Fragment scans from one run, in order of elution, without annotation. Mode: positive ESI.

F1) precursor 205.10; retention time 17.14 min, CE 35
{"mz": [188.11], "h": [999]}

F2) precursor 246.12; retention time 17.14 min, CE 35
{"mz": [100.18, 176.14, 200.08, 203.93, 205.11, 211.23, 217.16, 218.04, 228.23, 231.19], "h": [94, 79, 151, 999, 303, 138, 111, 316, 235, 91]}

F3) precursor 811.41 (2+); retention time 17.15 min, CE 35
{"mz": [666.05, 679.83, 680.50, 723.19, 736.59, 737.48, 788.13, 793.24, 1164.55, 1165.47], "h": [118, 263, 295, 78, 999, 190, 191, 71, 154, 107]}

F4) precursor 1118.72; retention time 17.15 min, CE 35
{"mz": [632.23, 665.42, 666.26, 975.94], "h": [423, 413, 999, 339]}

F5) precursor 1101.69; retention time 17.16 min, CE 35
{"mz": [485.33, 486.37, 598.29, 607.28, 647.22, 665.29, 891.41, 892.43, 1043.36, 1083.53], "h": [207, 71, 54, 86, 310, 999, 58, 49, 178, 351]}

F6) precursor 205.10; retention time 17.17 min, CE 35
{"mz": [188.12], "h": [999]}

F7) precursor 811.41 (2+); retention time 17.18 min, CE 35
{"mz": [666.10, 680.11, 680.95, 722.66, 736.62, 737.46, 788.57, 1065.47, 1164.56, 1165.60], "h": [145, 436, 115, 139, 999, 221, 136, 89, 136, 142]}

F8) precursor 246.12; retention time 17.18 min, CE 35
{"mz": [100.22, 176.12, 180.21, 200.15, 203.98, 204.99, 208.02, 218.03, 228.05, 229.21], "h": [92, 80, 88, 176, 999, 610, 76, 274, 441, 173]}

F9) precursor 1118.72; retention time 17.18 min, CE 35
{"mz": [519.15, 962.37, 1100.28], "h": [802, 999, 454]}

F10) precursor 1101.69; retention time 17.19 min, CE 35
{"mz": [485.29, 486.29, 607.20, 647.21, 665.25, 891.33, 892.42, 970.49, 1043.45, 1083.56], "h": [190, 91, 115, 306, 999, 67, 82, 60, 175, 266]}

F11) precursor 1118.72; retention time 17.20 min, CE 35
{"mz": [493.42, 506.31, 668.60, 1088.12], "h": [577, 246, 999, 826]}

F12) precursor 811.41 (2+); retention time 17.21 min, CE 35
{"mz": [666.03, 680.15, 681.02, 722.66, 727.97, 736.66, 737.46, 788.24, 1164.58, 1165.57], "h": [96, 493, 114, 109, 77, 999, 255, 157, 145, 137]}

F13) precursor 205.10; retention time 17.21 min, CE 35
{"mz": [188.10], "h": [999]}

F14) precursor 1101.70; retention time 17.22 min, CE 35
{"mz": [485.37, 486.34, 607.30, 632.33, 647.34, 665.19, 891.32, 892.40, 1043.54, 1083.63], "h": [187, 50, 67, 46, 281, 999, 71, 59, 196, 281]}

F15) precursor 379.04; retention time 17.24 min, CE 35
{"mz": [310.08, 310.95], "h": [480, 999]}

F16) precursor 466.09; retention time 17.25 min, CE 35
{"mz": [207.02, 368.93, 448.77, 457.01], "h": [96, 999, 208, 55]}

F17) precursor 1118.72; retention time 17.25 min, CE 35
{"mz": [648.24, 987.97], "h": [649, 999]}

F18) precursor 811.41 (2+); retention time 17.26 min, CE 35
{"mz": [665.83, 680.10, 680.99, 722.66, 736.34, 737.01, 787.77, 788.57, 1164.54, 1165.57], "h": [114, 756, 143, 178, 760, 999, 122, 180, 252, 179]}

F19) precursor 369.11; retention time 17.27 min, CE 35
{"mz": [207.04], "h": [999]}

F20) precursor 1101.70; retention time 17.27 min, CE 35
{"mz": [339.24, 485.32, 486.35, 607.25, 647.35, 665.23, 891.43, 892.42, 1043.34, 1083.61], "h": [60, 215, 104, 89, 273, 999, 53, 51, 159, 376]}

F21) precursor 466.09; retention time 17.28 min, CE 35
{"mz": [206.67, 207.28, 368.85, 390.02, 448.32, 449.00, 458.27], "h": [43, 96, 999, 85, 185, 90, 48]}

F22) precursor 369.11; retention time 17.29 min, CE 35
{"mz": [130.10, 207.09], "h": [48, 999]}

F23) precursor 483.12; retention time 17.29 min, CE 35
{"mz": [158.94, 321.15, 425.09, 442.03, 447.16, 465.61, 482.88], "h": [49, 76, 95, 120, 46, 999, 40]}

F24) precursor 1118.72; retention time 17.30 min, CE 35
{"mz": [665.84, 667.54, 668.17, 1089.43, 1106.29], "h": [359, 162, 589, 331, 999]}

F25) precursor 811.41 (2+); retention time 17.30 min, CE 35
{"mz": [666.10, 680.10, 680.96, 722.68, 736.61, 737.42, 787.82, 788.51, 1164.55, 1165.58], "h": [108, 492, 109, 110, 999, 191, 87, 161, 156, 117]}

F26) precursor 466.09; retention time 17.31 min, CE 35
{"mz": [207.08, 368.94, 448.15, 449.04, 452.47], "h": [148, 999, 314, 82, 45]}

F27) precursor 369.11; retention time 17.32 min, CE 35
{"mz": [130.14, 207.06], "h": [47, 999]}

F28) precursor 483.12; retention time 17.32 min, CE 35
{"mz": [320.14, 321.07, 423.01, 437.18, 441.99, 447.87, 449.20, 465.36, 466.24], "h": [84, 118, 90, 61, 269, 192, 108, 999, 115]}

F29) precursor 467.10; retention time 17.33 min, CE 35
{"mz": [207.16, 280.19, 304.15, 362.77, 369.97, 408.15, 431.29, 448.51, 449.77, 458.13], "h": [86, 187, 79, 138, 999, 109, 89, 244, 303, 217]}

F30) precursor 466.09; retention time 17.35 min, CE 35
{"mz": [207.14, 304.05, 326.87, 345.04, 368.88, 369.53, 447.36, 448.50, 449.26], "h": [188, 44, 55, 252, 999, 42, 84, 180, 74]}

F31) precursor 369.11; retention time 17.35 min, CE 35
{"mz": [130.17, 207.06], "h": [49, 999]}

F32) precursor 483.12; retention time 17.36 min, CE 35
{"mz": [213.75, 285.92, 303.43, 304.35, 321.14, 399.53, 442.06, 461.36, 465.56, 466.38], "h": [76, 97, 101, 79, 104, 48, 185, 234, 999, 53]}

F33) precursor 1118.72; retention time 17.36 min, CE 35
{"mz": [667.49, 670.18, 1042.78, 1100.64], "h": [607, 999, 173, 373]}

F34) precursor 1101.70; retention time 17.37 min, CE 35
{"mz": [485.31, 486.22, 607.26, 647.24, 665.27, 891.49, 892.46, 988.48, 1043.41, 1083.63], "h": [119, 54, 109, 270, 999, 69, 43, 45, 167, 222]}

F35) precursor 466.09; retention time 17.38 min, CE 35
{"mz": [207.06, 345.06, 368.80, 369.58, 385.17, 448.09, 449.07], "h": [147, 209, 999, 69, 60, 102, 93]}

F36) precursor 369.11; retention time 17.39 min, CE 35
{"mz": [130.10, 174.09, 207.12, 249.16, 327.19, 351.12], "h": [45, 43, 999, 93, 73, 49]}

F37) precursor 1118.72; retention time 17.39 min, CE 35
{"mz": [804.48, 816.90, 1100.04], "h": [519, 999, 999]}

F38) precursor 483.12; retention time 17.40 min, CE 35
{"mz": [321.10, 342.73, 368.86, 425.09, 437.26, 442.03, 465.54, 471.34, 474.20], "h": [83, 49, 90, 60, 49, 443, 999, 42, 86]}

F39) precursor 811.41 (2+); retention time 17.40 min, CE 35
{"mz": [666.52, 680.13, 680.89, 722.95, 727.76, 736.33, 736.99, 788.52, 1164.52, 1165.58], "h": [121, 611, 104, 125, 92, 626, 999, 227, 162, 184]}

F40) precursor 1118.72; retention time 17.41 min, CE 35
{"mz": [485.67], "h": [999]}

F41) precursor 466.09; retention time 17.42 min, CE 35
{"mz": [207.21, 241.01, 345.11, 368.84, 388.04, 425.24, 448.34, 449.02], "h": [126, 45, 99, 999, 63, 111, 156, 176]}

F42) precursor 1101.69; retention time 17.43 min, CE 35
{"mz": [339.25, 485.29, 486.18, 607.20, 647.26, 665.24, 891.34, 892.36, 1043.49, 1083.67], "h": [47, 153, 61, 95, 257, 999, 59, 47, 152, 218]}

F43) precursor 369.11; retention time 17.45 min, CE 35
{"mz": [162.04, 207.11, 249.02, 327.25, 328.29, 351.09], "h": [48, 999, 77, 118, 70, 82]}

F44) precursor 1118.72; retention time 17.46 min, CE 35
{"mz": [1059.34, 1101.10], "h": [999, 520]}

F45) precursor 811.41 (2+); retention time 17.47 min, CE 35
{"mz": [666.14, 679.74, 680.44, 722.79, 736.66, 737.50, 788.26, 793.14, 1164.55, 1165.56], "h": [119, 190, 437, 117, 999, 279, 185, 91, 112, 130]}

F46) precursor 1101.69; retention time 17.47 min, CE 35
{"mz": [339.15, 485.33, 486.31, 607.32, 647.24, 665.24, 892.37, 970.35, 1043.63, 1083.55], "h": [55, 164, 85, 108, 299, 999, 55, 68, 162, 332]}

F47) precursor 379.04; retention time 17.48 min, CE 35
{"mz": [310.00, 311.07], "h": [312, 999]}

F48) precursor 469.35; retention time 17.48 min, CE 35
{"mz": [297.51, 329.11, 353.27, 402.67, 403.33, 413.04, 423.10, 450.75, 454.85, 466.79], "h": [742, 466, 800, 499, 426, 600, 929, 999, 531, 741]}

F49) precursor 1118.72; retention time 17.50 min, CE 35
{"mz": [341.14, 624.42], "h": [810, 999]}

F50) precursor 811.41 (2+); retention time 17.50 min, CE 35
{"mz": [666.13, 680.18, 680.96, 722.77, 736.69, 737.41, 788.28, 1065.51, 1164.54, 1165.56], "h": [108, 468, 129, 175, 999, 292, 237, 81, 135, 172]}

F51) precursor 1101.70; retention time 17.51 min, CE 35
{"mz": [339.17, 485.26, 486.22, 504.31, 607.19, 647.28, 665.28, 891.40, 1043.43, 1083.68], "h": [48, 182, 66, 47, 89, 238, 999, 48, 210, 293]}

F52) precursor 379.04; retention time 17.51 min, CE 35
{"mz": [310.00, 311.04], "h": [351, 999]}

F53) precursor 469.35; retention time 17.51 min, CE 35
{"mz": [371.94, 373.82, 374.55, 385.20, 426.83, 432.12, 440.10, 445.75, 451.19, 460.29], "h": [322, 735, 348, 276, 243, 266, 555, 269, 999, 236]}

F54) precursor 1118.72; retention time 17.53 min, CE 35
{"mz": [462.13, 501.60, 984.82, 1088.55], "h": [281, 59, 200, 999]}

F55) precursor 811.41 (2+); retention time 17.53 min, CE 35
{"mz": [666.27, 680.20, 681.00, 723.11, 736.73, 737.51, 788.24, 793.69, 1164.54, 1165.59], "h": [149, 498, 185, 129, 999, 349, 174, 113, 108, 166]}

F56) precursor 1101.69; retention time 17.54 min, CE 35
{"mz": [485.29, 486.26, 607.36, 647.27, 665.21, 891.32, 892.42, 970.45, 1043.37, 1083.62], "h": [182, 63, 105, 266, 999, 69, 57, 47, 219, 239]}

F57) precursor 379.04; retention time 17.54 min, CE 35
{"mz": [310.02, 311.05], "h": [299, 999]}

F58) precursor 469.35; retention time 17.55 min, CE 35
{"mz": [290.11, 293.08, 307.43, 315.39, 330.70, 410.09, 412.55, 423.11, 451.07, 457.31], "h": [481, 999, 583, 432, 625, 994, 558, 654, 658, 662]}

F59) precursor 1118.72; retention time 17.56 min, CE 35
{"mz": [501.74, 1060.28, 1072.48], "h": [999, 929, 131]}

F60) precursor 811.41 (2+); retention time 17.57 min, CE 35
{"mz": [666.37, 679.84, 680.53, 723.16, 736.61, 737.49, 788.07, 793.13, 1164.62, 1165.59], "h": [79, 239, 416, 120, 999, 230, 184, 73, 174, 119]}

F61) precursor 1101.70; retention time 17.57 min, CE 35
{"mz": [485.27, 486.19, 504.39, 607.20, 647.24, 665.34, 891.41, 892.37, 1043.45, 1083.47], "h": [152, 80, 70, 113, 335, 999, 71, 60, 185, 271]}

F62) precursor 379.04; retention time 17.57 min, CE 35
{"mz": [309.97, 310.95], "h": [308, 999]}

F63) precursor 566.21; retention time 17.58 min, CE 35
{"mz": [207.08, 225.09, 369.23, 386.39, 439.92, 519.04, 529.81, 530.63, 548.13, 549.63], "h": [532, 999, 239, 381, 188, 290, 179, 196, 611, 306]}

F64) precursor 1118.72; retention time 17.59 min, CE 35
{"mz": [930.25, 939.51], "h": [999, 984]}

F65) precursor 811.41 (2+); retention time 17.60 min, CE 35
{"mz": [666.51, 680.16, 680.97, 722.70, 736.67, 737.55, 788.17, 794.01, 1164.54, 1165.54], "h": [100, 433, 125, 134, 999, 161, 168, 81, 147, 99]}

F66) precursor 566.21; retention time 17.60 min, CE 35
{"mz": [206.83, 225.02, 332.59, 386.37, 530.13, 535.41, 546.36, 547.99, 548.86, 557.25], "h": [316, 999, 314, 327, 309, 379, 303, 408, 300, 428]}

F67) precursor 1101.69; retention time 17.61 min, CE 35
{"mz": [485.22, 486.26, 504.24, 607.30, 647.40, 665.31, 892.41, 970.35, 1043.46, 1083.48], "h": [120, 65, 75, 92, 301, 999, 69, 66, 163, 319]}

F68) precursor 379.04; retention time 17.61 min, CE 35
{"mz": [309.97, 310.96], "h": [307, 999]}

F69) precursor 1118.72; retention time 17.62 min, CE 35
{"mz": [600.65, 1060.69, 1073.61], "h": [265, 999, 597]}

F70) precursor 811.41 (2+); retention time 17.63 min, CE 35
{"mz": [666.50, 680.06, 681.02, 722.70, 736.32, 737.07, 788.14, 793.20, 1164.53, 1165.58], "h": [125, 737, 132, 175, 719, 999, 281, 114, 239, 135]}

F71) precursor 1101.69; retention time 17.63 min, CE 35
{"mz": [339.16, 485.27, 486.18, 607.28, 647.24, 665.25, 891.37, 988.44, 1043.41, 1083.56], "h": [47, 175, 71, 80, 312, 999, 52, 43, 196, 316]}

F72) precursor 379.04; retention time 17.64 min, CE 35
{"mz": [310.00, 310.99], "h": [352, 999]}

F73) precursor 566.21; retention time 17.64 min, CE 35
{"mz": [225.00, 311.16, 313.28, 324.34, 354.36, 456.09, 485.21, 529.32, 530.92, 536.87], "h": [999, 351, 205, 282, 220, 240, 230, 571, 298, 336]}

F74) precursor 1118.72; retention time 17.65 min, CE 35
{"mz": [666.58], "h": [999]}

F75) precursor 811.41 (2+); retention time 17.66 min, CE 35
{"mz": [666.09, 680.12, 680.97, 722.35, 723.15, 736.67, 737.51, 788.21, 1164.50, 1165.60], "h": [118, 450, 112, 71, 93, 999, 178, 152, 138, 129]}

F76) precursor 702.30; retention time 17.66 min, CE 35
{"mz": [219.24, 236.97, 523.54, 665.68, 684.40, 685.06], "h": [999, 150, 76, 48, 149, 43]}

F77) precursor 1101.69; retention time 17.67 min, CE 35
{"mz": [339.13, 485.27, 607.24, 647.36, 665.24, 891.35, 892.23, 988.48, 1043.49, 1083.60], "h": [69, 133, 90, 290, 999, 57, 81, 61, 227, 317]}

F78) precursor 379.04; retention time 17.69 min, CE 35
{"mz": [309.99, 311.04], "h": [310, 999]}

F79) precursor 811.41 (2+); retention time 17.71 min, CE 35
{"mz": [666.44, 680.21, 681.05, 722.68, 736.72, 737.50, 788.59, 1066.52, 1164.65, 1165.60], "h": [142, 588, 121, 95, 999, 361, 169, 112, 123, 156]}

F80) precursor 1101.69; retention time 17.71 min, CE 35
{"mz": [339.17, 485.28, 486.28, 607.29, 647.28, 665.31, 970.48, 988.49, 1043.43, 1083.54], "h": [53, 191, 69, 83, 281, 999, 55, 53, 158, 293]}

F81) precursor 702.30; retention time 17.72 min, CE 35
{"mz": [219.20, 522.02, 539.92, 571.16, 597.33, 606.59, 609.26, 612.14, 670.22, 671.09], "h": [999, 198, 278, 229, 144, 166, 108, 108, 533, 199]}

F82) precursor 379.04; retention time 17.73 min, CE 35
{"mz": [309.97, 310.95], "h": [324, 999]}

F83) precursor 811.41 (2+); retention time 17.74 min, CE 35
{"mz": [666.11, 680.09, 680.91, 723.03, 736.62, 737.51, 788.09, 1164.52, 1165.53, 1221.49], "h": [139, 410, 120, 75, 999, 119, 149, 120, 103, 59]}

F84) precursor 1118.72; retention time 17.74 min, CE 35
{"mz": [1072.02], "h": [999]}

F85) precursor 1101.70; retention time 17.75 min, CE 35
{"mz": [485.37, 486.33, 607.27, 647.34, 665.26, 891.45, 892.41, 970.54, 1043.40, 1083.53], "h": [170, 62, 73, 270, 999, 61, 54, 78, 175, 275]}

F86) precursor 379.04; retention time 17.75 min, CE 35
{"mz": [309.98, 310.96], "h": [295, 999]}

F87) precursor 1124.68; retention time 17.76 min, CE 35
{"mz": [994.53, 995.69, 1065.68, 1066.64, 1105.64, 1106.57], "h": [49, 65, 693, 999, 165, 248]}

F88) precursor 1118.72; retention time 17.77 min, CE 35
{"mz": [829.51, 837.56], "h": [999, 184]}

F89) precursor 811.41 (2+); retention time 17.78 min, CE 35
{"mz": [666.20, 680.08, 723.17, 736.64, 737.47, 788.15, 788.85, 793.66, 1164.58, 1165.67], "h": [152, 506, 104, 999, 220, 129, 76, 87, 140, 120]}

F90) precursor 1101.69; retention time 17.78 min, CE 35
{"mz": [485.32, 486.32, 607.32, 647.28, 664.74, 665.36, 891.30, 892.35, 1043.37, 1083.53], "h": [206, 68, 89, 328, 62, 999, 88, 56, 241, 323]}

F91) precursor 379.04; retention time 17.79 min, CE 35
{"mz": [310.03, 310.96], "h": [396, 999]}

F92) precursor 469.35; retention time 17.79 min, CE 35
{"mz": [287.07, 320.42, 354.37, 378.40, 382.13, 394.92, 410.05, 449.16, 450.90, 451.62], "h": [104, 140, 110, 185, 115, 108, 999, 165, 147, 219]}

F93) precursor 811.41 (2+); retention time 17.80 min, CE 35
{"mz": [665.84, 666.48, 680.06, 680.99, 722.64, 736.58, 737.46, 788.18, 1164.52, 1165.62], "h": [65, 77, 521, 83, 113, 999, 172, 168, 143, 104]}

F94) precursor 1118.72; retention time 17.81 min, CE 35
{"mz": [1099.87], "h": [999]}

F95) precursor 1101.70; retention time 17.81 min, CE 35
{"mz": [485.30, 486.35, 607.35, 647.22, 665.34, 891.45, 892.33, 970.37, 1043.48, 1083.58], "h": [196, 97, 111, 312, 999, 73, 53, 47, 189, 347]}

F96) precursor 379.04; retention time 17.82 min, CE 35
{"mz": [309.97, 310.94], "h": [314, 999]}

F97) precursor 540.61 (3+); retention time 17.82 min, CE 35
{"mz": [173.08, 305.25, 347.16, 415.99, 454.28, 491.33, 507.57, 522.36, 523.12, 736.43], "h": [350, 343, 541, 363, 241, 547, 221, 265, 769, 999]}

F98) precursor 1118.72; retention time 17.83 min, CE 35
{"mz": [501.13, 569.25, 868.15, 1084.31, 1091.89], "h": [999, 386, 499, 366, 417]}

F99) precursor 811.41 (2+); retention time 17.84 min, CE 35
{"mz": [666.41, 679.75, 680.51, 722.70, 736.67, 737.48, 788.32, 793.98, 1164.54, 1165.62], "h": [67, 176, 362, 144, 999, 247, 207, 70, 139, 133]}

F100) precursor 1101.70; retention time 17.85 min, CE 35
{"mz": [339.15, 485.30, 486.33, 607.37, 647.24, 665.24, 892.34, 970.51, 1043.47, 1083.72], "h": [69, 167, 59, 74, 290, 999, 78, 61, 155, 258]}

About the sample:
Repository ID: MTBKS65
